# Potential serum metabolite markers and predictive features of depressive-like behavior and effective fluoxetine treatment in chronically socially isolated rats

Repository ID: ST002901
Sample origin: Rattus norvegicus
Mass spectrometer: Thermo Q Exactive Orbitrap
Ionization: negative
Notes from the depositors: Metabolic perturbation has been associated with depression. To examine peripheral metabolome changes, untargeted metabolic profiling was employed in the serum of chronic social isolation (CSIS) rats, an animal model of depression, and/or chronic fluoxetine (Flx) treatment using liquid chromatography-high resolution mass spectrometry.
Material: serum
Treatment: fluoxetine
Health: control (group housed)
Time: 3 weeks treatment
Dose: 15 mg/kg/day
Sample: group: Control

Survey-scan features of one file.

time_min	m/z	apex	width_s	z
11.29	117.0571	1.7e5	477	-
11.29	68.9954	1.2e5	42	-
11.35	74.0249	6.0e5	13	-
11.35	262.9761	4.3e5	36	-
11.35	123.0628	4.1e5	10	-
11.35	629.8998	4.0e5	32	-
11.35	112.9935	3.6e5	39	-
11.35	127.0025	3.4e5	42	-
11.35	835.9009	3.3e5	13	-
11.35	712.8963	2.7e5	29	-
11.35	452.9561	2.5e5	36	-
11.35	112.9999	2.2e5	32	-
11.35	814.8792	2.1e5	16	-
11.35	664.3953	2.0e5	29	2
11.35	96.2363	1.6e5	36	-
11.35	130.0885	1.5e5	81	-
11.35	113.2338	1.4e5	36	-
11.35	170.9452	1.4e5	29	-
11.35	154.9974	1.4e5	32	-
11.35	68.9949	1.4e5	26	-
11.35	147.2276	1.1e5	32	-
11.35	376.9034	7.6e4	39	-
11.35	160.0229	6.1e4	42	-
11.35	113.0049	5.3e4	23	-
11.40	113.0198	3.8e5	42	-
11.40	112.9736	2.9e5	39	-
11.40	442.8941	2.6e5	23	-
11.40	374.9063	2.3e5	42	-
11.40	760.3710	1.8e5	29	-
11.40	644.9049	1.6e5	39	-
11.40	700.4196	1.5e5	13	-
11.40	112.9688	6.9e4	13	-
11.40	316.7975	6.7e4	39	-
11.40	180.9084	6.6e4	39	-
11.45	663.8932	5.5e5	29	1
11.45	861.3499	5.0e5	29	2
11.45	799.8682	4.6e5	29	-
11.45	445.0428	3.0e5	13	-
11.45	113.0257	2.3e5	75	-
11.45	766.3770	2.2e5	26	-
11.45	595.9056	2.2e5	32	-
11.45	867.8552	2.1e5	26	-
11.45	69.2124	1.7e5	16	-
11.45	874.8623	1.5e5	32	-
11.45	144.9245	1.4e5	48	-
11.45	112.9766	1.3e5	32	-
11.45	130.2307	1.2e5	29	-
11.45	308.9160	1.1e5	39	-
11.45	834.3628	1.1e5	26	-
11.45	164.2243	9.7e4	29	-
11.45	659.8934	9.3e4	23	-
11.45	617.8777	7.3e4	39	-
11.51	589.3992	5.5e5	32	-
11.51	88.0989	3.9e5	26	-
11.51	806.8758	3.4e5	32	-
11.51	833.8622	3.2e5	26	-
11.51	894.8422	2.8e5	26	-
11.51	76.7670	2.1e5	23	-
11.51	112.9948	2.0e5	42	-
11.51	700.9120	1.9e5	39	-
11.51	65.4341	1.9e5	36	-
11.51	84.3216	1.7e5	23	-
11.51	732.3827	1.4e5	39	-
11.51	719.8584	1.3e5	32	-
11.51	555.4059	1.2e5	26	-
11.51	646.8559	1.2e5	39	-
11.51	787.8478	1.1e5	23	-
11.51	65.5467	8.2e4	32	-
11.56	535.9288	1.0e5	36	-
11.56	630.4006	9.5e4	32	-
11.56	248.9398	9.2e4	36	-
11.56	399.9539	7.2e4	26	-
11.56	112.9623	7.2e4	39	-
11.56	144.0677	7.1e4	39	-
11.56	512.8776	6.8e4	32	-
11.56	113.0124	6.7e4	23	-
11.62	84.9912	4.2e5	42	-
11.62	112.9543	3.5e5	29	-
11.62	496.9489	3.3e5	42	-
11.62	69.2124	1.5e5	13	-
11.62	768.9001	1.5e5	39	-
11.62	698.3892	1.4e5	32	-
11.62	651.8714	1.4e5	36	-
11.62	753.8521	1.3e5	32	-
11.62	895.3429	1.0e5	19	-
11.62	782.8315	8.6e4	36	-
11.62	89.0471	8.0e4	52	-
11.62	73.1012	6.9e4	29	-
11.62	148.0448	6.4e4	65	-
11.62	84.3200	5.3e4	36	-
11.67	113.0187	3.7e5	36	-
11.67	564.9362	2.7e5	39	-
11.67	91.9741	2.1e5	16	-
11.67	163.0258	8.9e4	16	-
11.67	171.0284	8.7e4	39	-
11.72	616.4188	5.2e5	13	-
11.72	102.0571	4.5e5	20	-
11.72	74.0248	4.1e5	13	-
11.72	129.0206	7.6e4	52	-
11.72	113.0057	4.8e4	23	-
11.78	195.0393	4.4e5	10	-
11.78	239.0652	4.3e5	13	-
11.78	731.9082	3.6e5	10	-
11.78	113.0017	1.6e5	39	-
11.78	455.1019	6.5e4	23	-
11.83	394.8906	8.8e4	23	-
11.83	224.0781	4.3e4	36	-
11.89	144.0465	4.4e4	169	-
11.94	125.0192	2.7e5	13	-
11.94	293.0489	2.6e5	16	-
11.94	118.9052	7.2e4	20	-
12.00	101.0730	3.7e5	10	-
12.00	125.0368	2.4e5	10	-
12.00	109.0419	2.3e5	10	-
12.00	205.0179	2.1e5	10	-
12.00	325.0631	2.0e5	13	-
12.00	176.0571	1.4e5	10	-
12.00	208.0549	1.1e5	65	-
12.00	158.0832	9.1e4	36	-
12.00	338.9942	6.9e4	16	-
12.00	198.0237	6.5e4	42	-
12.00	110.0260	6.4e4	33	-
12.00	98.0256	5.2e4	29	-
12.00	82.0302	4.5e4	10	-
12.00	138.0316	4.3e4	16	-
12.00	93.0089	3.6e4	49	-
12.05	263.0383	9.6e4	45	-
12.05	280.1036	9.5e4	20	-
12.05	86.0252	6.7e4	49	-
12.05	159.0307	3.9e4	16	-
12.05	178.0517	3.7e4	26	-
12.10	300.0132	2.7e5	13	-
12.10	387.1143	2.4e5	13	-
12.10	166.0352	1.8e5	13	-
12.10	261.0223	1.2e5	23	-
12.10	66.0096	7.6e4	19	-
12.10	73.0296	4.6e4	69	-
12.10	150.9988	3.4e4	42	-
12.16	272.0862	4.2e5	13	-
12.16	216.0492	3.3e5	20	1
12.16	267.0209	3.3e5	10	-
12.16	307.9975	2.2e5	10	-
12.16	299.0971	1.7e5	13	-
12.16	243.0598	9.8e4	10	-
12.16	116.0366	4.0e4	364	-
12.21	240.0104	6.0e5	13	1
12.21	106.0407	5.1e5	13	-
12.21	149.0464	4.5e5	23	-
12.21	284.0984	4.4e5	13	-
12.21	72.0091	3.7e5	13	-
12.21	133.0154	2.9e5	13	-
12.21	176.0306	2.8e5	13	-
12.21	61.9882	2.7e5	23	-
12.21	147.0310	2.5e5	13	-
12.21	86.0001	2.4e5	23	-
12.21	132.0444	1.9e5	13	-
12.21	161.9949	1.9e5	13	-
12.21	256.0915	1.5e5	13	-
12.21	77.0286	1.4e5	10	-
12.21	95.0259	1.3e5	13	-
12.21	250.0933	8.9e4	20	-
12.21	96.0099	8.5e4	103	-
12.21	201.0887	8.3e4	13	-
12.21	111.0214	7.9e4	13	-
12.21	171.0783	7.3e4	13	-
12.21	322.0751	7.1e4	13	-
12.21	311.1096	6.7e4	13	-
12.21	104.0437	5.9e4	33	-
12.21	163.9920	5.5e4	13	-
12.21	135.9721	4.4e4	106	-
12.21	104.0443	4.4e4	33	-
12.21	203.9605	4.2e4	13	-
12.21	164.0727	3.6e4	36	-
12.21	88.0045	3.2e4	33	-
12.21	205.0359	3.0e4	49	-
12.21	175.0256	3.0e4	23	-
12.21	152.0607	2.6e4	16	-
12.21	166.0154	2.6e4	89	-
12.21	378.2413	2.4e4	63	-
12.21	191.0567	1.6e4	49	-
12.21	83.0143	1.2e4	46	-
12.27	89.0222	2.7e5	26	-
12.27	189.0136	2.2e5	16	-
12.27	171.0420	1.9e5	13	-
12.27	161.0577	1.4e5	10	-
12.27	176.0207	1.2e5	20	-
12.27	176.0571	9.8e4	13	-
12.27	275.0861	7.5e4	10	-
12.27	198.0025	2.7e4	16	-
12.27	161.0230	2.3e4	153	-
12.27	128.0729	1.9e4	16	-
12.27	221.0306	1.5e4	76	-
12.32	247.0934	3.4e5	13	1
12.32	200.0183	1.7e5	13	-
12.32	88.0410	1.3e5	20	-
12.32	205.0285	8.1e4	10	-
12.32	269.0755	6.4e4	10	-
12.32	227.0104	4.9e4	13	-
12.32	115.0049	4.5e4	23	-
12.32	136.0384	4.4e4	10	-
